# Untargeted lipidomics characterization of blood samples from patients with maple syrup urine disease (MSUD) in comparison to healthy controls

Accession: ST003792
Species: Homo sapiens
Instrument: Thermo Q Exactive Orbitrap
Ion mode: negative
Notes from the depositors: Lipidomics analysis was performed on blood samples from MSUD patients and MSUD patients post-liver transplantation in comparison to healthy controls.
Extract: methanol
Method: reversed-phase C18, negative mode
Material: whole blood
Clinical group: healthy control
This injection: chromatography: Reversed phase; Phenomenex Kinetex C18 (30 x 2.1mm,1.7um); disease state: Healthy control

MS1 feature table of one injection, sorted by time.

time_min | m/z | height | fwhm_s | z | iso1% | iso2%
4.75 | 181.0087 | 4.4e4 | 3 | - | - | -
4.75 | 347.0036 | 4.2e4 | 4 | - | - | -
4.75 | 325.0172 | 3.6e4 | 3 | - | - | -
4.75 | 172.9572 | 3.4e4 | 4 | - | - | -
4.75 | 263.0129 | 3.2e4 | 3 | - | - | -
4.75 | 387.0629 | 2.8e4 | 3 | - | - | -
4.75 | 260.8739 | 2.7e4 | 3 | - | - | -
4.75 | 298.9227 | 2.2e4 | 2 | - | - | -
4.75 | 321.0339 | 2.0e4 | 3 | - | - | -
4.75 | 176.9834 | 1.9e4 | 2 | - | - | -
4.75 | 779.5796 | 1.8e4 | 6 | - | - | -
4.75 | 306.0770 | 1.8e4 | 3 | - | - | -
4.75 | 752.5564 | 1.8e4 | 6 | - | - | -
4.75 | 238.9945 | 1.7e4 | 3 | - | - | -
4.75 | 378.9562 | 1.6e4 | 3 | - | - | -
4.75 | 258.9039 | 1.6e4 | 2 | - | - | -
4.75 | 348.9984 | 1.5e4 | 3 | - | - | -
4.75 | 144.0268 | 1.5e4 | 2 | - | - | -
4.75 | 167.0316 | 1.5e4 | 2 | - | - | -
4.75 | 253.1068 | 1.3e4 | 4 | - | - | -
4.75 | 160.9786 | 1.0e4 | 4 | - | - | -
4.76 | 200.9446 | 1.1e5 | 2 | - | - | -
4.76 | 161.0994 | 6.7e4 | 5 | - | - | -
4.76 | 238.8917 | 3.8e4 | 3 | - | - | -
4.76 | 178.9624 | 2.6e4 | 2 | - | - | -
4.76 | 728.5614 | 2.1e4 | 6 | - | - | -
4.76 | 987.4989 | 1.9e4 | 3 | - | - | -
4.76 | 247.0825 | 1.0e4 | 6 | - | - | -
4.76 | 131.0337 | 2.7e4 | 13 | - | - | -
4.76 | 842.5913 | 2.0e4 | 4 | - | - | -
4.76 | 139.0220 | 1.9e4 | 4 | - | - | -
4.76 | 161.0810 | 1.9e4 | 8 | - | - | -
4.76 | 203.0556 | 1.7e4 | 12 | - | - | -
4.76 | 774.5451 | 1.6e4 | 5 | - | - | -
4.76 | 749.5336 | 1.3e4 | 6 | - | - | -
4.76 | 215.0559 | 9.4e3 | 4 | - | - | -
4.76 | 169.0498 | 9.1e3 | 3 | - | - | -
4.77 | 714.5086 | 1.5e4 | 6 | - | - | -
4.77 | 253.1448 | 1.0e4 | 11 | - | - | -
4.77 | 429.2135 | 7.6e3 | 3 | - | - | -
4.77 | 371.2443 | 6.9e3 | 4 | - | - | -
4.78 | 174.9332 | 2.3e4 | 8 | - | - | -
4.78 | 468.2392 | 2.1e4 | 4 | - | - | -
4.78 | 745.5588 | 1.0e4 | 3 | - | - | -
4.78 | 765.5272 | 8.8e3 | 4 | - | - | -
4.79 | 965.5172 | 4.6e4 | 5 | 1 | 57 | 29
4.79 | 165.0184 | 4.1e4 | 8 | - | - | -
4.79 | 276.8748 | 3.8e4 | 3 | - | - | -
4.79 | 481.2469 | 2.4e4 | 4 | 2 | 42 | -
4.79 | 196.9009 | 2.4e4 | 5 | - | - | -
4.79 | 456.2392 | 1.4e4 | 3 | - | - | -
4.79 | 461.1165 | 1.0e4 | 9 | - | - | -
4.79 | 205.0713 | 9.8e3 | 3 | - | - | -
4.79 | 1365.7428 | 9.0e3 | 2 | - | - | -
4.79 | 718.5313 | 8.9e3 | 2 | - | - | -
4.79 | 1138.1176 | 8.2e3 | 3 | - | - | -
4.79 | 482.2548 | 2.4e5 | 4 | 2 | 55 | -
4.79 | 470.2546 | 4.4e4 | 3 | 2 | 51 | -
4.79 | 198.8966 | 3.1e4 | 4 | - | - | -
4.79 | 740.5241 | 2.2e4 | 6 | - | - | -
4.79 | 496.2705 | 2.1e4 | 5 | 2 | 61 | -
4.79 | 200.8922 | 1.7e4 | 4 | - | - | -
4.79 | 700.5293 | 1.7e4 | 6 | - | - | -
4.79 | 268.1558 | 9.6e3 | 12 | - | - | -
4.79 | 352.9823 | 9.2e3 | 10 | - | - | -
4.79 | 220.0831 | 8.0e3 | 10 | - | - | -
4.79 | 594.1237 | 7.8e3 | 8 | - | - | -
4.79 | 191.0554 | 7.6e3 | 10 | - | - | -
4.80 | 522.2379 | 1.1e5 | 4 | 2 | 60 | -
4.80 | 471.2625 | 3.2e4 | 4 | 2 | 51 | -
4.80 | 1397.8870 | 1.9e4 | 7 | 1 | 81 | -
4.80 | 767.5437 | 1.8e4 | 8 | - | - | -
4.80 | 457.2462 | 1.6e4 | 4 | - | - | -
4.80 | 521.2300 | 1.5e4 | 4 | - | - | -
4.80 | 411.0242 | 1.4e4 | 7 | - | - | -
4.80 | 378.2418 | 1.2e4 | 7 | - | - | -
4.80 | 426.9615 | 7.9e3 | 4 | - | - | -
4.80 | 632.1732 | 7.8e3 | 7 | - | - | -
4.80 | 426.9978 | 6.8e3 | 3 | - | - | -
4.80 | 508.2221 | 1.5e4 | 4 | - | - | -
4.80 | 248.0802 | 1.3e4 | 5 | - | - | -
4.80 | 1395.8735 | 1.2e4 | 5 | 1 | 82 | -
4.80 | 468.7408 | 1.1e4 | 3 | 2 | 95 | -
4.80 | 509.2295 | 1.0e4 | 4 | - | - | -
4.80 | 695.4664 | 1.0e4 | 5 | - | - | -
4.80 | 861.5494 | 9.1e3 | 5 | - | - | -
4.80 | 368.9198 | 7.9e3 | 9 | - | - | -
4.81 | 885.5510 | 3.6e4 | 5 | 1 | 54 | 25
4.81 | 510.2378 | 2.8e4 | 5 | 2 | 55 | -
4.81 | 762.5340 | 1.9e4 | 8 | 1 | 52 | 99
4.81 | 329.0210 | 1.8e4 | 8 | - | - | -
4.81 | 671.4666 | 1.6e4 | 7 | 1 | 50 | -
4.81 | 699.4974 | 1.3e4 | 7 | - | - | -
4.81 | 344.9587 | 1.2e4 | 10 | - | - | -
4.81 | 496.2224 | 1.0e4 | 4 | - | - | -
4.81 | 697.4818 | 9.0e3 | 5 | - | - | -
4.81 | 201.9278 | 7.1e3 | 11 | - | - | -
4.82 | 838.5606 | 9.9e4 | 7 | 1 | 50 | -
4.82 | 328.9847 | 3.1e4 | 11 | - | - | -
4.82 | 247.0175 | 2.4e4 | 10 | - | - | -
